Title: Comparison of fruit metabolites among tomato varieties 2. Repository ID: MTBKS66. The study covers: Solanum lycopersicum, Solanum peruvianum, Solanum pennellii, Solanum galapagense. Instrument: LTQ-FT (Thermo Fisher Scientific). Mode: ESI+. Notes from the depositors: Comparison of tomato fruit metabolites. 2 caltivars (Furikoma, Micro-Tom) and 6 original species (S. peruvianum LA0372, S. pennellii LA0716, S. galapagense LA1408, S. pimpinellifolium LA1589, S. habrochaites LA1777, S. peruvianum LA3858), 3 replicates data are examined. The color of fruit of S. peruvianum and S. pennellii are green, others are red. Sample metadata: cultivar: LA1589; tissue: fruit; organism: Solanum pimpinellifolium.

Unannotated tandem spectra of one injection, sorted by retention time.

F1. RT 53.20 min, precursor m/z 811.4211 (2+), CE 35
#m/z	norm. int.
666.2191	0.135
671.5000	0.030
679.8108	0.083
680.4655	0.505
681.4095	0.031
723.0219	0.151
728.0491	0.052
736.7850	1.000
737.5480	0.356
788.5414	0.243
789.5090	0.035
793.2589	0.054
794.0198	0.085
802.2830	0.060
994.7012	0.031
995.5972	0.037
1065.4596	0.050
1066.4492	0.060
1067.5397	0.034
1164.4070	0.098
1165.4954	0.179
1166.5139	0.057
1221.6649	0.031
1222.6893	0.045
1223.6145	0.032

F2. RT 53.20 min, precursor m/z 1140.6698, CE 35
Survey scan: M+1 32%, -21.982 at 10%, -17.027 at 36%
#m/z	norm. int.
1010.5774	0.022
1011.5220	0.049
1054.6887	0.034
1081.6399	0.364
1082.5740	1.000
1112.6407	0.032
1121.8140	0.138
1122.6467	0.390

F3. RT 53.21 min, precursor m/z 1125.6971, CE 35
#m/z	norm. int.
864.5588	0.020
899.6064	0.024
995.6339	0.078
996.6036	0.065
1038.6006	0.037
1039.6453	0.032
1062.6294	0.020
1065.9851	0.118
1066.6895	1.000
1067.6345	0.942
1068.6577	0.021
1096.6168	0.047
1097.6353	0.029
1106.6406	0.224
1107.6187	0.245

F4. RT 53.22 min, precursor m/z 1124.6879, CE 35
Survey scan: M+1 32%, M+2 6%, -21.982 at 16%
#m/z	norm. int.
994.6536	0.021
995.6145	0.070
1038.6238	0.038
1065.7013	0.204
1066.6001	1.000
1067.6731	0.025
1096.7869	0.032
1105.7815	0.031
1106.6235	0.239

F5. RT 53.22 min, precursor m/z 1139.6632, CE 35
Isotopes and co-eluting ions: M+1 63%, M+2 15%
#m/z	norm. int.
1010.4895	0.048
1053.5596	0.028
1081.5264	1.000
1082.5387	0.026
1111.5991	0.026
1121.5872	0.397

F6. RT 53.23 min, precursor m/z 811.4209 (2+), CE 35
#m/z	norm. int.
456.1840	0.020
665.7670	0.042
666.5198	0.120
680.2265	0.459
680.9862	0.147
722.3209	0.025
723.1119	0.135
727.7068	0.035
728.4157	0.034
736.7624	1.000
737.4606	0.308
788.4690	0.194
793.2100	0.045
794.0826	0.076
802.1970	0.040
994.4390	0.034
995.4507	0.037
1065.4287	0.049
1066.3849	0.067
1067.4991	0.026
1164.5242	0.097
1165.5664	0.185
1166.5449	0.051
1221.5782	0.043
1222.5980	0.068
1223.6985	0.035

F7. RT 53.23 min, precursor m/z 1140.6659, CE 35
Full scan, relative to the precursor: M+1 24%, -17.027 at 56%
#m/z	norm. int.
1011.5623	0.036
1054.6687	0.026
1081.5791	0.320
1082.5593	1.000
1112.5847	0.034
1121.7006	0.138
1122.5940	0.375

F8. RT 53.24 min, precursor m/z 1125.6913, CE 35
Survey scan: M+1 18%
#m/z	norm. int.
995.8617	0.047
996.6476	0.068
1039.6353	0.052
1065.8330	0.059
1066.8013	0.725
1067.6821	1.000
1096.7090	0.020
1097.6116	0.039
1106.5864	0.128
1107.6027	0.288

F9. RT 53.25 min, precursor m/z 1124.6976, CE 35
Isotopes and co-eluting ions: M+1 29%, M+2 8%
#m/z	norm. int.
864.6072	0.021
995.6260	0.078
1038.6385	0.045
1066.0068	0.248
1066.6840	1.000
1067.6375	0.049
1096.7246	0.037
1106.6235	0.275

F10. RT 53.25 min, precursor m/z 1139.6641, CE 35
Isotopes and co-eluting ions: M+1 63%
#m/z	norm. int.
1010.4469	0.040
1053.5637	0.029
1081.5764	1.000
1082.5405	0.025
1111.5977	0.034
1121.5801	0.392

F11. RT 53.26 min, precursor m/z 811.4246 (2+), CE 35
#m/z	norm. int.
308.2514	0.024
665.7638	0.039
666.4649	0.103
671.5329	0.026
679.8275	0.109
680.5062	0.506
722.4314	0.044
723.0989	0.160
728.0579	0.067
736.7490	1.000
737.4478	0.323
788.2833	0.151
788.9871	0.070
793.4725	0.092
794.3729	0.031
801.7939	0.024
802.4229	0.021
994.4277	0.028
995.3693	0.033
1065.4332	0.044
1066.4094	0.051
1067.4495	0.022
1164.4709	0.084
1165.5267	0.192
1166.5011	0.049
1221.4741	0.037
1222.4795	0.072
1223.4991	0.032

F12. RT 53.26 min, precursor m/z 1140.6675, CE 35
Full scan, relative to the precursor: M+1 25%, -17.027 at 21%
#m/z	norm. int.
1010.5176	0.027
1011.6038	0.034
1054.6423	0.033
1081.5315	0.761
1082.5636	1.000
1083.5703	0.021
1111.5914	0.021
1112.6990	0.038
1121.6096	0.282
1122.6018	0.422

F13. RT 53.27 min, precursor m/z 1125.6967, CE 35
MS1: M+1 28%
#m/z	norm. int.
995.6587	0.072
996.6544	0.056
1038.7034	0.025
1039.6384	0.029
1066.6011	1.000
1067.6233	0.682
1096.5748	0.036
1097.6296	0.025
1106.6246	0.232
1107.6501	0.188

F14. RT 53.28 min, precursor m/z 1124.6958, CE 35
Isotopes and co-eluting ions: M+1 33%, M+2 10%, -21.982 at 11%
#m/z	norm. int.
995.5786	0.078
1038.6194	0.038
1065.9183	0.191
1066.6400	1.000
1067.6881	0.044
1096.7559	0.034
1106.6111	0.289

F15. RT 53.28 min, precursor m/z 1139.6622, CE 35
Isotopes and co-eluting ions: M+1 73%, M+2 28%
#m/z	norm. int.
1010.4703	0.047
1053.5236	0.025
1081.5582	1.000
1082.6617	0.031
1111.6963	0.023
1121.5684	0.386

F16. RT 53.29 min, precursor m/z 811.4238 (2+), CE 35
#m/z	norm. int.
308.3290	0.031
439.3037	0.026
666.2452	0.133
666.9688	0.026
680.2109	0.542
680.9831	0.141
681.7147	0.022
722.8912	0.167
723.6309	0.035
727.8165	0.025
728.5610	0.041
736.7631	1.000
737.4949	0.334
788.5326	0.259
793.4122	0.066
794.1459	0.076
801.9374	0.040
994.7520	0.030
995.5543	0.034
1065.4149	0.056
1066.5355	0.093
1067.6365	0.021
1164.5251	0.086
1165.5493	0.206
1166.5521	0.078
1221.5016	0.021
1222.4946	0.087

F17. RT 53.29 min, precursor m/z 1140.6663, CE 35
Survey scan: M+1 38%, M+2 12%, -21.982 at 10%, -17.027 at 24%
#m/z	norm. int.
1010.5154	0.041
1011.6250	0.051
1053.6355	0.024
1054.5725	0.034
1081.5620	0.820
1082.5942	1.000
1112.5787	0.032
1121.6233	0.294
1122.6202	0.418

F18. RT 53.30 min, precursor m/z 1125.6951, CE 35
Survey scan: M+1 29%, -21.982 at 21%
#m/z	norm. int.
865.5629	0.021
995.5900	0.039
996.5773	0.064
1039.6136	0.043
1063.5413	0.022
1066.0422	0.122
1066.8171	0.646
1067.6847	1.000
1068.6053	0.029
1096.5974	0.020
1097.5361	0.041
1106.5396	0.127
1107.5953	0.299

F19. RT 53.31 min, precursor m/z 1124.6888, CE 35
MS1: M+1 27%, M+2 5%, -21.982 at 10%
#m/z	norm. int.
995.6340	0.065
1038.7009	0.033
1066.5264	1.000
1067.7231	0.025
1096.6365	0.027
1106.6219	0.252

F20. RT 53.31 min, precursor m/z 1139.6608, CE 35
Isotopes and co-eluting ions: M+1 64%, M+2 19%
#m/z	norm. int.
1010.6180	0.045
1053.6399	0.023
1081.5789	1.000
1082.6642	0.028
1111.5925	0.029
1121.5707	0.398

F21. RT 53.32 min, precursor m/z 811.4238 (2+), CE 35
#m/z	norm. int.
666.2538	0.115
667.0358	0.034
679.9319	0.092
680.5618	0.434
722.7991	0.091
723.4821	0.033
728.0339	0.059
736.9077	1.000
737.9478	0.040
788.3289	0.143
788.9490	0.063
793.6095	0.094
801.8439	0.025
995.4155	0.025
1065.5358	0.037
1066.5077	0.056
1067.5703	0.023
1164.6262	0.080
1165.5801	0.123
1166.4819	0.033
1221.5880	0.032
1222.6256	0.067
1223.5917	0.020

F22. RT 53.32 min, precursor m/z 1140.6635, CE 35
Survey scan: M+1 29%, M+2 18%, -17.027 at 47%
#m/z	norm. int.
1010.5752	0.020
1011.5596	0.040
1054.5659	0.030
1081.4957	0.409
1082.5393	1.000
1083.4958	0.028
1112.6891	0.029
1121.7419	0.215
1122.6279	0.375

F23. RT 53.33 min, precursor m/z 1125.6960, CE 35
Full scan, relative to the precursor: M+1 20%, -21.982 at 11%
#m/z	norm. int.
995.6641	0.053
996.6355	0.064
1038.6879	0.023
1039.6676	0.033
1066.5948	0.773
1067.6097	1.000
1096.6272	0.025
1097.5957	0.038
1106.8081	0.176
1107.6683	0.250

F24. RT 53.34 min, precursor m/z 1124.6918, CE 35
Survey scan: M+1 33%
#m/z	norm. int.
994.5024	0.024
995.6437	0.076
1038.6023	0.039
1065.7986	0.348
1066.6497	1.000
1067.6565	0.025
1096.6123	0.041
1105.8148	0.079
1106.6472	0.253

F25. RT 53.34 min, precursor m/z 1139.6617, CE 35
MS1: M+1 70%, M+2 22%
#m/z	norm. int.
1010.5142	0.036
1053.6010	0.041
1081.5747	1.000
1082.5677	0.026
1111.5122	0.036
1121.5557	0.409

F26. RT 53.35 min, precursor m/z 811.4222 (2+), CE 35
#m/z	norm. int.
538.2634	0.027
666.2040	0.096
666.9960	0.049
680.3563	0.456
722.7581	0.095
723.4543	0.044
728.2103	0.053
736.9360	1.000
737.8981	0.042
788.3231	0.127
788.9468	0.045
793.6604	0.066
802.1043	0.025
995.5524	0.042
1065.4462	0.038
1066.4303	0.062
1164.5453	0.043
1165.5369	0.150
1166.5452	0.039
1221.4935	0.028
1222.5110	0.067
1223.6074	0.025

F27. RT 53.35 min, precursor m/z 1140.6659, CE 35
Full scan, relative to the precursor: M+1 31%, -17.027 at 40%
#m/z	norm. int.
1011.6339	0.040
1054.6426	0.026
1081.6631	0.286
1082.6135	1.000
1083.5657	0.029
1112.6133	0.022
1121.5594	0.080
1122.5701	0.448

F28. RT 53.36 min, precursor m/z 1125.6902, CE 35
#m/z	norm. int.
995.8076	0.050
996.7498	0.070
1038.6426	0.025
1039.6611	0.037
1065.6792	0.050
1066.6655	0.622
1067.5919	1.000
1068.4614	0.022
1096.7572	0.024
1097.7377	0.040
1106.6226	0.125
1107.6547	0.282

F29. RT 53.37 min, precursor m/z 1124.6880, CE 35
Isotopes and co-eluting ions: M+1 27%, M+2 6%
#m/z	norm. int.
995.5869	0.061
1038.6501	0.037
1066.4972	1.000
1067.5608	0.038
1096.4851	0.036
1106.0137	0.054
1106.6643	0.198

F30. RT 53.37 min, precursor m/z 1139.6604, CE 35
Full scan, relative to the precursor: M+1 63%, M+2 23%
#m/z	norm. int.
1010.4839	0.048
1053.6823	0.025
1081.5420	1.000
1082.5706	0.029
1111.5566	0.031
1121.6085	0.389

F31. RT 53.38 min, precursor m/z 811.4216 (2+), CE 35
#m/z	norm. int.
666.2415	0.115
666.9332	0.041
680.2186	0.427
681.0024	0.138
723.0047	0.114
728.0248	0.073
736.3415	0.153
737.1077	1.000
779.8802	0.021
788.2872	0.188
788.8950	0.047
793.6060	0.089
794.4872	0.032
801.9409	0.037
994.4333	0.030
995.5493	0.045
1065.4922	0.034
1066.4519	0.072
1164.6592	0.073
1165.5500	0.152
1166.6005	0.042
1221.5111	0.028
1222.5175	0.072
1223.4238	0.031

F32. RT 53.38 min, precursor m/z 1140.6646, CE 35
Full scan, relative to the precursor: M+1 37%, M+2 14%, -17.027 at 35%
#m/z	norm. int.
1011.5603	0.038
1054.6172	0.023
1081.5817	0.390
1082.5836	1.000
1083.5825	0.020
1112.6823	0.026
1121.5748	0.134
1122.5544	0.390

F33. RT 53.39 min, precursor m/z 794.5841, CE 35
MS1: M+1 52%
#m/z	norm. int.
310.0948	0.137
328.2800	0.190
343.2610	0.096
369.4572	0.113
378.3244	0.099
421.3397	0.141
433.0991	0.112
471.6994	0.184
493.2644	0.122
499.4919	0.208
503.2625	0.096
505.6694	0.297
523.1218	0.118
537.4081	0.210
550.5208	0.149
562.0897	0.506
592.3973	0.124
593.4108	0.130
613.3685	0.180
614.6234	0.134
615.6070	1.000
622.3818	0.478
626.3950	0.155
631.8043	0.210
653.3204	0.387
656.4586	0.190
723.4337	0.412
741.4293	0.344
750.5895	0.179
751.3972	0.500
758.4312	0.159
759.5577	0.192
766.4619	0.128
767.5030	0.122
775.9164	0.673
776.9360	0.149

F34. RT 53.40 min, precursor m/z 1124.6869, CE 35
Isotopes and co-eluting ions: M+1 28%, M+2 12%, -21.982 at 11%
#m/z	norm. int.
864.5361	0.021
994.5115	0.025
995.5454	0.066
1038.6665	0.032
1065.6472	0.281
1066.6030	1.000
1067.5603	0.027
1096.6156	0.036
1105.7507	0.057
1106.6350	0.256

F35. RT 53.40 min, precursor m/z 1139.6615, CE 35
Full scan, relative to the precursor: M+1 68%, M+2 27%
#m/z	norm. int.
1010.5398	0.038
1053.6354	0.027
1081.5699	1.000
1111.5890	0.034
1121.5653	0.369

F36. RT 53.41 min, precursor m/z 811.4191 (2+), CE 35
#m/z	norm. int.
308.1035	0.023
456.3052	0.022
666.2003	0.136
666.9262	0.036
679.9151	0.193
680.5363	0.506
681.8373	0.020
722.9796	0.147
728.1408	0.069
736.7783	1.000
737.4867	0.281
788.5253	0.186
793.1891	0.030
794.0026	0.063
802.2056	0.043
995.4727	0.032
1065.4205	0.040
1066.4250	0.071
1067.4604	0.025
1164.6384	0.089
1165.5818	0.161
1166.6582	0.059
1221.6542	0.029
1222.5634	0.074
1223.4929	0.022
1359.6523	0.021

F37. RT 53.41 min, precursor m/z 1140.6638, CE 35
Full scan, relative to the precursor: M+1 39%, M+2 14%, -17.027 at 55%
#m/z	norm. int.
1010.5831	0.037
1011.5881	0.041
1053.5476	0.021
1054.5154	0.031
1081.5962	0.875
1082.5901	1.000
1112.5992	0.033
1121.6240	0.338
1122.6052	0.450

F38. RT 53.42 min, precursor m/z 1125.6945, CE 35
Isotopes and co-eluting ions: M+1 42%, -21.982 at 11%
#m/z	norm. int.
864.4459	0.023
995.5813	0.048
996.6414	0.069
1038.6660	0.021
1039.6958	0.043
1066.5945	0.719
1067.6162	1.000
1096.5809	0.023
1097.6024	0.039
1106.5857	0.149
1107.6108	0.278

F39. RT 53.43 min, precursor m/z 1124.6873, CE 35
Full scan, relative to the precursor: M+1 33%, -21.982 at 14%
#m/z	norm. int.
864.5177	0.022
994.8025	0.037
995.6122	0.060
1038.6285	0.034
1065.8154	0.293
1066.6362	1.000
1067.6440	0.026
1096.5261	0.043
1105.8539	0.041
1106.6652	0.268

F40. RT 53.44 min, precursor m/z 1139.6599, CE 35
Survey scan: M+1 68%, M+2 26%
#m/z	norm. int.
1010.4341	0.038
1053.4985	0.026
1081.5520	1.000
1082.5898	0.032
1111.6318	0.032
1121.5912	0.373
